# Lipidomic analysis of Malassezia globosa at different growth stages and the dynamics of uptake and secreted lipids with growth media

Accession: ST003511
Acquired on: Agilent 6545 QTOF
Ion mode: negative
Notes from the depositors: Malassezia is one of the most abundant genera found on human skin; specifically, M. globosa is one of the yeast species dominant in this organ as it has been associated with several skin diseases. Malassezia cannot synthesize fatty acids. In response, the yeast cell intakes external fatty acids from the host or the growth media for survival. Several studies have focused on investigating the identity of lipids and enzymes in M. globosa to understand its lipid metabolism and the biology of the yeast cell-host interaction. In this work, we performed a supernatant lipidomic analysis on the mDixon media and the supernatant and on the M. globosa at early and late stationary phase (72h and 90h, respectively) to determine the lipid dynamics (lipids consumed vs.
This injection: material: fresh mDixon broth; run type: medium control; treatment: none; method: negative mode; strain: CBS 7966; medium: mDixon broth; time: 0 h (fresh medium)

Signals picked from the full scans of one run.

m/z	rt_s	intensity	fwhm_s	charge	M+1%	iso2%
471.334	1322	1.0e3	3	-	-	-
134.894	1322	1.5e3	5	-	-	-
144.052	1322	1.1e3	5	-	-	-
113.003	1322	1.5e3	12	-	-	-
1530.349	1322	1.4e3	3	-	-	-
937.110	1322	1.3e3	6	-	-	-
371.067	1323	1.9e3	5	-	-	-
472.316	1323	1.8e3	10	-	-	-
1727.210	1323	1.5e3	5	1	70	-
1622.090	1323	1.4e3	5	1	95	75
1902.114	1323	1.3e3	6	1	127	-
935.113	1323	1.2e3	7	-	-	-
187.003	1323	3.2e3	8	-	-	-
291.051	1323	2.8e3	5	-	-	-
1280.101	1323	2.6e3	5	1	72	48
105.017	1323	2.5e3	9	-	-	-
1499.159	1323	2.4e3	7	-	-	-
1845.147	1323	2.4e3	7	1	78	74
115.002	1323	2.2e3	2	-	-	-
418.325	1323	1.8e3	6	-	-	-
191.000	1323	1.8e3	7	-	-	-
1220.135	1323	1.6e3	6	1	84	-
500.365	1323	1.5e3	7	-	-	-
201.056	1323	1.3e3	2	-	-	-
399.312	1323	1.2e3	7	-	-	-
157.014	1323	1.1e3	9	-	-	-
1277.103	1323	2.6e3	6	1	125	-
233.009	1323	2.5e3	9	-	-	-
1721.214	1323	2.1e3	6	-	-	-
415.308	1323	2.1e3	2	-	-	-
297.048	1323	2.1e3	4	-	-	-
1218.136	1323	2.1e3	6	-	-	-
1559.124	1323	1.9e3	6	1	139	-
114.005	1323	1.6e3	3	-	-	-
298.049	1323	1.3e3	4	-	-	-
1652.176	1323	1.2e3	6	1	79	57
314.080	1323	1.1e3	3	-	-	-
1439.190	1324	3.2e3	5	-	-	-
204.000	1324	3.2e3	3	-	-	-
223.029	1324	3.1e3	5	-	-	-
501.362	1324	2.6e3	5	1	52	-
428.272	1324	2.4e3	5	-	-	-
290.055	1324	2.2e3	6	-	-	-
1158.170	1324	1.3e3	8	1	93	-
1071.099	1324	1.2e3	6	1	87	-
274.060	1324	1.0e3	9	-	-	-
1503.156	1324	3.0e3	7	1	69	41
218.053	1324	2.8e3	7	-	-	-
1781.179	1324	2.5e3	5	1	135	-
416.325	1324	2.3e3	8	-	-	-
413.309	1324	2.1e3	5	-	-	-
995.080	1324	1.8e3	7	1	92	-
275.057	1324	1.6e3	5	-	-	-
487.363	1324	1.6e3	5	-	-	-
1527.354	1324	1.2e3	5	1	150	-
843.748	1324	2.1e3	7	1	63	-
509.318	1324	1.8e3	5	1	41	-
813.601	1324	1.4e3	9	1	53	-
203.015	1324	1.3e3	5	-	-	-
1445.187	1324	1.3e3	6	-	-	-
607.460	1324	1.2e3	5	-	-	-
240.060	1324	1.0e3	8	-	-	-
313.080	1325	2.4e3	5	-	-	-
527.449	1325	2.3e3	6	-	-	-
186.007	1325	2.3e3	7	-	-	-
453.290	1325	2.1e3	5	-	-	-
261.004	1325	1.7e3	4	-	-	-
313.219	1325	1.5e3	2	-	-	-
1217.136	1325	1.5e3	7	-	-	-
1841.147	1325	1.4e3	6	1	176	-
431.300	1325	1.4e3	5	-	-	-
104.020	1325	1.3e3	5	-	-	-
528.454	1325	1.3e3	5	-	-	-
997.077	1325	2.0e3	5	1	56	38
415.320	1325	2.0e3	5	-	-	-
1219.135	1325	1.9e3	6	-	-	-
232.013	1325	1.9e3	7	-	-	-
1070.100	1325	1.3e3	5	-	-	-
128.998	1326	1.7e3	19	-	-	-
446.320	1326	1.6e3	8	-	-	-
567.381	1326	1.1e3	5	-	-	-
461.330	1327	1.7e3	9	-	-	-
247.061	1327	1.2e3	10	-	-	-
460.333	1328	1.4e3	4	-	-	-
414.329	1328	1.0e3	8	-	-	-
471.334	1328	1.0e3	4	-	-	-
163.003	1330	1.2e3	4	-	-	-
1745.418	1331	2.2e3	4	1	129	-
1749.414	1331	1.8e3	5	1	95	45
1056.726	1331	1.2e3	3	1	72	67
165.041	1332	2.6e3	5	-	-	-
326.189	1333	1.4e3	5	-	-	-
205.052	1334	1.4e3	4	-	-	-
415.317	1334	2.3e3	8	-	-	-
761.603	1335	1.1e3	5	-	-	-
146.012	1335	1.1e3	4	-	-	-
543.318	1336	1.6e3	18	-	-	-
501.307	1336	1.2e3	12	-	-	-
415.309	1337	1.5e3	7	-	-	-
490.315	1339	1.1e3	6	-	-	-
516.324	1339	2.1e3	28	-	-	-
415.317	1339	2.1e3	10	-	-	-
163.004	1339	1.1e3	5	-	-	-
102.005	1341	1.1e3	14	-	-	-
559.331	1341	1.0e3	5	-	-	-
462.314	1342	1.0e3	18	-	-	-
218.929	1343	1.3e3	6	-	-	-
1601.375	1343	2.0e3	5	-	-	-
297.047	1344	2.3e3	3	-	-	-
1715.369	1344	1.7e3	5	1	164	-
223.029	1344	2.2e3	5	-	-	-
756.627	1344	1.2e3	15	1	38	-
532.319	1347	1.2e3	18	-	-	-
335.012	1347	1.1e3	19	-	-	-
557.370	1347	1.2e3	31	-	-	-
309.174	1347	1.1e3	22	-	-	-
490.317	1347	1.0e3	12	-	-	-
191.016	1348	1.3e3	2	-	-	-
163.003	1349	1.4e3	3	-	-	-
312.173	1349	1.3e3	4	-	-	-
118.996	1349	1.0e3	12	-	-	-
982.989	1349	1.0e3	12	-	-	-
747.618	1350	1.1e3	13	-	-	-
443.319	1350	1.1e3	2	-	-	-
147.008	1350	1.2e3	11	-	-	-
174.007	1351	1.2e3	4	-	-	-
1033.912	1351	1.1e3	2	-	-	-
415.313	1351	1.5e3	5	-	-	-
415.322	1353	1.3e3	4	-	-	-
825.630	1354	1.3e3	11	-	-	-
501.308	1356	1.2e3	17	-	-	-
175.873	1356	1.1e3	8	-	-	-
514.325	1357	2.5e3	7	-	-	-
531.318	1357	2.2e3	26	-	-	-
1983.472	1357	1.3e3	4	1	74	56
443.317	1358	1.2e3	3	-	-	-
163.004	1358	1.0e3	5	-	-	-
104.001	1359	1.1e3	6	-	-	-
113.003	1359	1.8e3	6	-	-	-
460.333	1359	1.1e3	3	-	-	-
444.321	1360	1.6e3	2	-	-	-
204.017	1360	1.3e3	10	-	-	-
284.269	1360	1.1e3	5	-	-	-
187.003	1360	2.6e3	16	-	-	-
133.010	1360	2.2e3	4	-	-	-
487.365	1360	1.8e3	8	-	-	-
527.449	1360	2.1e3	9	-	-	-
1841.146	1360	1.5e3	9	-	-	-
1818.439	1360	1.2e3	4	-	-	-
1728.207	1360	1.2e3	8	-	-	-
224.029	1360	1.1e3	7	-	-	-
453.291	1361	2.2e3	7	-	-	-
134.894	1361	2.0e3	15	-	-	-
1217.137	1361	1.5e3	9	-	-	-
1175.779	1361	1.4e3	21	-	-	-
265.052	1361	1.1e3	8	-	-	-
1725.213	1361	2.8e3	8	-	-	-
659.402	1361	2.7e3	6	1	34	-
413.310	1361	1.8e3	10	-	-	-
264.056	1361	1.4e3	4	-	-	-
1601.375	1361	1.4e3	5	-	-	-
1906.111	1361	1.2e3	8	1	67	-
304.052	1361	1.1e3	12	-	-	-
1505.155	1361	1.0e3	6	1	67	-
996.081	1361	1.0e3	7	-	-	-
1277.103	1361	2.8e3	7	-	-	-
297.048	1361	2.5e3	6	-	-	-
1561.125	1361	2.4e3	7	1	90	76
415.315	1361	2.0e3	12	-	-	-
529.465	1361	2.0e3	4	-	-	-
275.056	1361	1.4e3	9	-	-	-
1833.489	1361	1.4e3	3	1	137	-
149.010	1361	1.3e3	6	-	-	-
1751.446	1361	1.2e3	4	1	82	74
607.460	1361	1.1e3	7	-	-	-
305.048	1361	1.1e3	9	-	-	-
115.002	1362	2.0e3	12	-	-	-
232.013	1362	2.0e3	10	-	-	-
313.219	1362	1.8e3	7	-	-	-
203.000	1362	1.6e3	9	-	-	-
431.301	1362	1.5e3	7	-	-	-
205.053	1362	1.5e3	12	-	-	-
1791.437	1362	1.3e3	4	1	141	-
502.364	1362	1.3e3	8	-	-	-
217.053	1362	1.0e3	5	-	-	-
1842.148	1362	2.6e3	8	-	-	-
1500.159	1362	2.6e3	7	1	118	-
191.000	1362	2.3e3	6	-	-	-
446.320	1362	2.0e3	12	-	-	-
1847.143	1362	1.6e3	8	1	66	-
1559.125	1362	1.5e3	7	1	141	-
104.021	1362	1.3e3	4	-	-	-
1788.176	1362	1.2e3	9	-	-	-
1282.100	1362	1.1e3	7	-	-	-
744.141	1362	1.1e3	4	-	-	-
1278.103	1362	2.6e3	9	1	107	-
1602.374	1362	1.8e3	5	1	133	99
1440.193	1362	1.2e3	8	1	105	99
1352.120	1362	1.1e3	7	1	91	-
1750.443	1362	1.1e3	5	-	-	-
